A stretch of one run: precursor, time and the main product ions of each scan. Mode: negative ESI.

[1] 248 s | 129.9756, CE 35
abundant, over 30%: 61.9881

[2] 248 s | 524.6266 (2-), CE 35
less abundant, 5 to 30%: 384.9842, 128.0349, 300.1201, 272.9574, 515.6195, 646.2578, 323.0278, 305.0172, 111.0198
abundant, over 30%: 524.6258, 78.9588, 402.9948, 189.0878, 158.9250

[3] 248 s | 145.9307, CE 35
abundant, over 30%: 61.9879, 136.7208, 106.6293, 101.8169, 66.9036, 132.6266, 64.6052, 143.5499, 97.3687

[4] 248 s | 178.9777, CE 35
less abundant, 5 to 30%: 150.9533, 52.9946, 148.1135
abundant, over 30%: 90.9978, 134.9876

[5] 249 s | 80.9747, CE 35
abundant, over 30%: 58.5611, 56.1921, 70.0353, 56.8312, 51.7172

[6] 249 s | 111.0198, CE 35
abundant, over 30%: 111.0196, 83.5119, 69.5108, 95.7673, 89.8447, 62.9283, 68.9955, 59.8324, 51.4813

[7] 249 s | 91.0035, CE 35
abundant, over 30%: 63.7905, 55.8457, 61.1355, 63.9656, 73.4726, 55.5708, 56.9540, 59.0133, 51.6407, 50.2379

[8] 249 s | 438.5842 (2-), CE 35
less abundant, 5 to 30%: 323.0284, 111.0197, 96.9693, 272.9569, 384.9839, 289.1040, 160.0612, 474.1732, 345.1298
abundant, over 30%: 78.9588, 128.0350, 402.9947, 438.5834, 158.9251

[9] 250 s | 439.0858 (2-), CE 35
less abundant, 5 to 30%: 111.0197, 323.0284, 439.0852, 96.9693, 289.1042, 474.1718, 272.9572, 160.0612, 384.9841, 345.1304
abundant, over 30%: 78.9588, 402.9947, 128.0350, 158.9251

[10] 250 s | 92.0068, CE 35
abundant, over 30%: 80.5191, 60.5757, 53.3038, 72.4010, 76.3846, 70.3734

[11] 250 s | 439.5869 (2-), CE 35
less abundant, 5 to 30%: 96.9694, 111.0195, 384.9845, 160.0610, 289.1042, 323.0282, 403.9977, 145.9300, 176.9356, 272.9573
abundant, over 30%: 78.9588, 128.0349, 158.9252, 402.9948

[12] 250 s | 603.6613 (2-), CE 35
less abundant, 5 to 30%: 402.9947, 158.9249, 384.9845, 111.0197, 272.9567, 96.9691, 1151.2036, 237.3581, 354.7298, 289.8005, 434.0240, 223.1575
abundant, over 30%: 603.6608, 78.9588

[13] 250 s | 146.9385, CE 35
abundant, over 30%: 61.9881

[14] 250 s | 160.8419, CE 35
less abundant, 5 to 30%: 52.9255
abundant, over 30%: 160.8418, 138.8452, 84.9436, 93.9221

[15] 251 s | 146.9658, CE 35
abundant, over 30%: 61.9881

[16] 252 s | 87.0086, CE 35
abundant, over 30%: 58.1164, 83.2024, 50.2153, 60.4062, 72.2998, 62.6920, 56.7107

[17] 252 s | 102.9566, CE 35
abundant, over 30%: 51.6841, 58.4595, 53.8702, 74.5401, 60.1566, 51.8599, 72.2859, 56.7717

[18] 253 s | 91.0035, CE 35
abundant, over 30%: 62.3046, 74.5056

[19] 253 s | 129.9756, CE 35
abundant, over 30%: 61.9881

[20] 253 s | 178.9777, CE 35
less abundant, 5 to 30%: 51.2623, 153.7393, 53.7135, 90.9068, 161.2680, 84.7860, 95.5921, 89.3573, 65.7046, 53.1221
abundant, over 30%: 134.9874, 90.9978

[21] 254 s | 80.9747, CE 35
abundant, over 30%: 55.9287, 73.3111, 59.0672, 60.0553, 58.8581, 78.7588

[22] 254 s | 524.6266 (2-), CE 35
less abundant, 5 to 30%: 272.9569, 646.2560, 111.0195, 173.5431, 384.9847, 300.1211, 515.6219, 128.0349, 323.0284
abundant, over 30%: 524.6262, 402.9948, 189.0879, 78.9588, 158.9253

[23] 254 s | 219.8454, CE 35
abundant, over 30%: 129.8668, 112.1317, 205.0998, 131.0008, 127.0280, 100.0027, 122.9901

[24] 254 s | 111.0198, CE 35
abundant, over 30%: 111.0193, 53.9851, 66.8715, 60.7360, 66.8581, 60.3670

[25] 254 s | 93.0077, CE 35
abundant, over 30%: 50.0555, 51.8321, 86.7190, 79.8243, 54.5500, 79.1043

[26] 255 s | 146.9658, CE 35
abundant, over 30%: 61.9881

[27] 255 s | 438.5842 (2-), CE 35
less abundant, 5 to 30%: 323.0282, 111.0197, 96.9693, 160.0612, 272.9568, 474.1722, 289.1042, 384.9836, 345.1301
abundant, over 30%: 78.9588, 402.9947, 128.0350, 158.9251, 438.5838

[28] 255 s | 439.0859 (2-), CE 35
less abundant, 5 to 30%: 323.0287, 111.0197, 439.0856, 96.9693, 289.1035, 272.9567, 384.9840, 345.1305, 160.0612, 474.1740
abundant, over 30%: 78.9588, 128.0350, 158.9251, 402.9948

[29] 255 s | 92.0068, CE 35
abundant, over 30%: 76.5826, 67.3438, 87.2224, 61.8986, 60.7941, 84.7663, 50.2421

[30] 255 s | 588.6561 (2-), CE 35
low abundance, up to 5%: 128.0347
less abundant, 5 to 30%: 158.9251, 272.9569, 111.0198, 384.9843, 428.1802, 774.3162, 323.0285, 96.9693, 305.0181, 579.6505
abundant, over 30%: 588.6554, 78.9588, 402.9949

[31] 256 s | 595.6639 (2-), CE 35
less abundant, 5 to 30%: 402.9945, 158.9250, 272.9568, 603.2635, 384.9834, 111.0196, 788.3299, 442.1951, 323.0280, 96.9691, 586.6585, 305.0177
abundant, over 30%: 595.6635, 78.9588

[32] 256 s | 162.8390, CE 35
less abundant, 5 to 30%: 62.9213, 127.0912
abundant, over 30%: 162.8387, 61.9879

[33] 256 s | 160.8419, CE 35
less abundant, 5 to 30%: 132.9808, 88.8865, 61.0940
abundant, over 30%: 160.8416, 104.9859

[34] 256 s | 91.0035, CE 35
abundant, over 30%: 71.9402, 84.8215, 72.4995, 63.8656, 53.1234

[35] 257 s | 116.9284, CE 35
less abundant, 5 to 30%: 73.0292
abundant, over 30%: 99.9255, 116.9282

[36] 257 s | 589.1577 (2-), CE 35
less abundant, 5 to 30%: 272.9569, 384.9844, 774.3162, 111.0197, 428.1799, 96.9691, 305.0175, 128.0347, 579.6508, 403.9976
abundant, over 30%: 589.1572, 78.9588, 402.9949, 158.9252

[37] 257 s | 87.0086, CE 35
abundant, over 30%: 79.7884, 56.1918, 63.9047, 64.1856, 63.9775, 58.4547, 76.8755, 67.3682

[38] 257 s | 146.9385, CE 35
abundant, over 30%: 61.9881

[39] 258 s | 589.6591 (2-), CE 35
less abundant, 5 to 30%: 111.0195, 775.3163, 580.1531, 403.9977, 305.0169, 1097.0139, 96.9692, 267.4786
abundant, over 30%: 589.6569, 78.9588, 402.9946, 158.9250, 272.9571, 384.9851

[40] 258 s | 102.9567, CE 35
abundant, over 30%: 57.6350, 66.9477, 87.6686, 58.8574, 54.3450

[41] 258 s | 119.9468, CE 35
less abundant, 5 to 30%: 54.7686, 76.9227, 77.4914, 58.6792, 108.4227, 63.9651, 89.2459, 63.3077, 78.8176
abundant, over 30%: 61.9881

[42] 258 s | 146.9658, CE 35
abundant, over 30%: 61.9881

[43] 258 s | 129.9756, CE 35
abundant, over 30%: 61.9881

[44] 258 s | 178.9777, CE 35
less abundant, 5 to 30%: 122.9586, 61.0445, 139.0941, 133.8424, 87.9082, 55.0387
abundant, over 30%: 90.9979, 134.9875

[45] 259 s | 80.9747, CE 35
abundant, over 30%: 55.2503, 56.3894, 77.1764, 70.9428, 62.3115

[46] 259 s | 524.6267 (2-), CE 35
less abundant, 5 to 30%: 384.9844, 272.9570, 111.0196, 646.2584, 300.1203, 128.0349, 515.6198, 323.0295, 70.1101
abundant, over 30%: 524.6260, 78.9587, 189.0880, 402.9945, 158.9252

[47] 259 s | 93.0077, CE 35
abundant, over 30%: 56.2786, 90.6060, 55.5505, 83.9656, 51.7662

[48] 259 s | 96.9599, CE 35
low abundance, up to 5%: 66.9693
abundant, over 30%: 96.9598, 78.9588, 79.9571

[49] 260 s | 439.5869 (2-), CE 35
less abundant, 5 to 30%: 173.5437, 111.0196, 323.0283, 96.9693, 145.9306, 384.9851, 160.0611, 129.0380, 403.9982, 272.9565
abundant, over 30%: 78.9587, 128.0351, 158.9250, 402.9951

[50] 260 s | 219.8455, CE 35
abundant, over 30%: 150.0205, 103.9195, 64.9500, 148.8631, 71.0632

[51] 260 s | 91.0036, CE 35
abundant, over 30%: 55.6915, 61.1362, 79.1719, 57.6305, 52.3181, 59.9571

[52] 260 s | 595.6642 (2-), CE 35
low abundance, up to 5%: 176.9357
less abundant, 5 to 30%: 402.9948, 158.9251, 272.9570, 384.9842, 603.2629, 111.0197, 442.1942, 788.3318, 323.0285, 96.9694, 305.0179
abundant, over 30%: 595.6636, 78.9588

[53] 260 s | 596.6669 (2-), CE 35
less abundant, 5 to 30%: 384.9843, 111.0197, 96.9694, 789.3347, 442.1942, 604.2662, 403.9978, 323.0286, 603.2627
abundant, over 30%: 596.6661, 78.9588, 158.9251, 402.9949, 272.9570

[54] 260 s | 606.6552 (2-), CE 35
less abundant, 5 to 30%: 158.9250, 810.3148, 272.9571, 384.9840, 625.2458, 111.0196, 424.9762, 323.0286, 312.9489, 482.1871, 811.3169
abundant, over 30%: 606.6541, 78.9588, 402.9948

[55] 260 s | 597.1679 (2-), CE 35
less abundant, 5 to 30%: 272.9570, 384.9839, 111.0197, 403.9980, 404.9995, 790.3390, 96.9693, 604.2666, 587.6610, 442.1943
abundant, over 30%: 78.9588, 597.1673, 158.9251, 402.9945

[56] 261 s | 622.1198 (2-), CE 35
less abundant, 5 to 30%: 413.9082, 565.0889, 571.5921, 474.9259
abundant, over 30%: 600.1241, 402.9948, 456.9140, 78.9588, 600.6262, 622.1198, 111.0198, 564.5877, 158.9252, 571.0916

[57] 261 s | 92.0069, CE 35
abundant, over 30%: 52.0340, 67.0814, 59.9249, 61.9852

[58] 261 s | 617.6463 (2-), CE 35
less abundant, 5 to 30%: 424.9767, 402.9959, 832.2945, 312.9499, 323.0276, 111.0196, 810.3079, 647.2242, 158.9246, 86.3259, 141.8513, 177.5988
abundant, over 30%: 617.6447, 78.9588

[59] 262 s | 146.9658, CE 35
abundant, over 30%: 61.9881

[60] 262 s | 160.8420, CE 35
less abundant, 5 to 30%: 121.9968, 91.0160
abundant, over 30%: 160.8416, 104.9858

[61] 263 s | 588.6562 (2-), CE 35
less abundant, 5 to 30%: 402.9951, 158.9250, 173.5420, 272.9570, 428.1800, 384.9853, 111.0195, 774.3141, 579.6489, 323.0294, 96.9691, 305.0179
abundant, over 30%: 588.6555, 78.9588

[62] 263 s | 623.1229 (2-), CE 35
less abundant, 5 to 30%: 413.9080, 565.5928, 323.0295, 113.1662
abundant, over 30%: 600.6254, 402.9943, 78.9586, 601.1260, 623.1230, 456.9133, 565.0891, 111.0195, 571.5931, 158.9245

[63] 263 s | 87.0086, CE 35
abundant, over 30%: 87.0084, 53.9899, 68.3614, 67.8584, 68.6135, 53.9917, 75.5952

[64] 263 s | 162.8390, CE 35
less abundant, 5 to 30%: 135.9486, 144.2234, 65.7083, 64.7585
abundant, over 30%: 162.8387, 118.9924

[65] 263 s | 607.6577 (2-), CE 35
less abundant, 5 to 30%: 96.9692, 812.2967, 323.0284, 358.0449, 384.9832, 403.9978, 272.9566, 111.0195, 173.5554, 810.3151
abundant, over 30%: 78.9588, 402.9944, 607.6556, 158.9251

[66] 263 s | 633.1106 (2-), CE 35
abundant, over 30%: 173.5441, 149.9968, 78.9586, 587.1430, 71.6459, 346.4403, 552.5138, 224.3767, 1225.5883, 149.9896, 301.8099, 167.0126, 356.0264, 59.6040

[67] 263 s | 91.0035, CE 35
abundant, over 30%: 76.7804, 76.1721, 77.3067, 67.8641, 65.4756, 59.2977

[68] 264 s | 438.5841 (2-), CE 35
less abundant, 5 to 30%: 323.0284, 111.0197, 272.9569, 96.9693, 384.9840, 160.0612, 289.1037, 474.1745, 345.1304
abundant, over 30%: 78.9588, 402.9945, 128.0350, 438.5842, 158.9251

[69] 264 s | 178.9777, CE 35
less abundant, 5 to 30%: 178.9773, 154.8568
abundant, over 30%: 134.9877, 90.9979

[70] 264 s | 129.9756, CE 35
abundant, over 30%: 61.9881

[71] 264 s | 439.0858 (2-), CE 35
less abundant, 5 to 30%: 323.0287, 96.9694, 111.0196, 439.0862, 272.9566, 289.1040, 160.0612, 384.9846, 474.1738, 345.1310
abundant, over 30%: 78.9588, 128.0351, 158.9251, 402.9949

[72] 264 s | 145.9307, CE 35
abundant, over 30%: 61.9880, 101.0857, 115.9282, 109.0471

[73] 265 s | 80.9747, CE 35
abundant, over 30%: 63.3858, 55.0045, 58.4883, 59.0141, 55.7913

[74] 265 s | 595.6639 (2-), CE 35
less abundant, 5 to 30%: 402.9948, 158.9251, 272.9570, 384.9843, 603.2631, 111.0197, 788.3318, 442.1941, 323.0286, 96.9694, 305.0178, 586.6582
abundant, over 30%: 595.6635, 78.9588

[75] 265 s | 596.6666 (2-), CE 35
less abundant, 5 to 30%: 384.9839, 272.9569, 111.0197, 96.9694, 442.1941, 789.3364, 604.2639, 305.0180, 323.0283, 603.2628
abundant, over 30%: 78.9588, 596.6660, 158.9251, 402.9947

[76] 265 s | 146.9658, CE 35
abundant, over 30%: 61.9881

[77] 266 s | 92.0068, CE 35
abundant, over 30%: 83.9883, 76.9420, 54.9930, 87.0877

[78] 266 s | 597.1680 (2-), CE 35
less abundant, 5 to 30%: 272.9572, 384.9854, 111.0197, 96.9690, 587.6615, 403.9969, 442.1940, 305.0179, 323.0280, 790.3351
abundant, over 30%: 78.9588, 597.1675, 158.9250, 402.9948

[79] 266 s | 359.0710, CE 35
less abundant, 5 to 30%: 158.0363, 332.9229, 89.9531, 128.0515, 92.9184, 56.0779
abundant, over 30%: 61.9881, 274.0928, 89.0239

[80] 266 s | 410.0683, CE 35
less abundant, 5 to 30%: 296.0747, 112.9856, 359.6830, 244.0890, 176.0304, 70.0785, 59.9478
abundant, over 30%: 274.0931, 89.0239

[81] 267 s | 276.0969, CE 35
less abundant, 5 to 30%: 255.2099, 150.0073, 139.9822, 149.9777
abundant, over 30%: 185.8841, 89.0239, 276.0981, 101.9408, 149.9999, 149.9849, 91.0284, 61.9879, 145.9304, 120.0068

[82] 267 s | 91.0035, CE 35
abundant, over 30%: 83.3338, 72.4999, 64.2600

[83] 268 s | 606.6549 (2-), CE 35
less abundant, 5 to 30%: 810.3145, 384.9839, 272.9566, 424.9765, 323.0283, 111.0195, 305.0176, 625.2460, 96.9692, 482.1866
abundant, over 30%: 606.6541, 78.9588, 402.9953, 158.9250

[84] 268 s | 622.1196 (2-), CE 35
less abundant, 5 to 30%: 413.9090, 571.5904, 571.0887, 323.0276, 66.8997
abundant, over 30%: 600.1228, 402.9948, 456.9159, 600.6264, 564.5873, 111.0195, 622.1207, 78.9587, 158.9249

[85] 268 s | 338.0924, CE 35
abundant, over 30%: 96.9691, 61.9879, 78.9586, 254.0860, 299.7082, 265.1495, 169.8938, 69.0746, 277.1225, 260.0327, 77.0078

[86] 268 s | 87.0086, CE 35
abundant, over 30%: 87.0085, 61.2871, 51.7654, 81.9779, 63.9498, 68.1411, 74.1740

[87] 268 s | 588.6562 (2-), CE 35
less abundant, 5 to 30%: 158.9251, 173.5542, 111.0195, 323.0285, 384.9844, 428.1783, 272.9563, 77.1014, 305.0173, 75.5533, 489.4597
abundant, over 30%: 588.6556, 78.9587, 402.9954

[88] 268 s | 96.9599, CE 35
less abundant, 5 to 30%: 54.9790
abundant, over 30%: 96.9598, 78.9588, 79.9571

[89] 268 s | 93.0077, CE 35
abundant, over 30%: 64.2061, 77.6230

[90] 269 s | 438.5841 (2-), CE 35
less abundant, 5 to 30%: 323.0284, 111.0197, 96.9693, 272.9569, 289.1039, 160.0611, 384.9843, 345.1305, 474.1734
abundant, over 30%: 78.9588, 402.9948, 438.5838, 128.0350, 158.9250

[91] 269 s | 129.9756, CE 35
abundant, over 30%: 61.9881

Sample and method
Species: Vibrio cholerae
Mass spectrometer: Thermo Fusion Orbitrap
Study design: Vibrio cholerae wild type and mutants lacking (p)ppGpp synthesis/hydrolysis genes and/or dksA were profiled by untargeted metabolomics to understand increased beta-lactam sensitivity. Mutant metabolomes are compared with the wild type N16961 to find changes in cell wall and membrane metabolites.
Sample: strain: N16961 background; material: bacterial cells; method: rp neg; sample source: Bacterial origin; factor: mutanat
Title: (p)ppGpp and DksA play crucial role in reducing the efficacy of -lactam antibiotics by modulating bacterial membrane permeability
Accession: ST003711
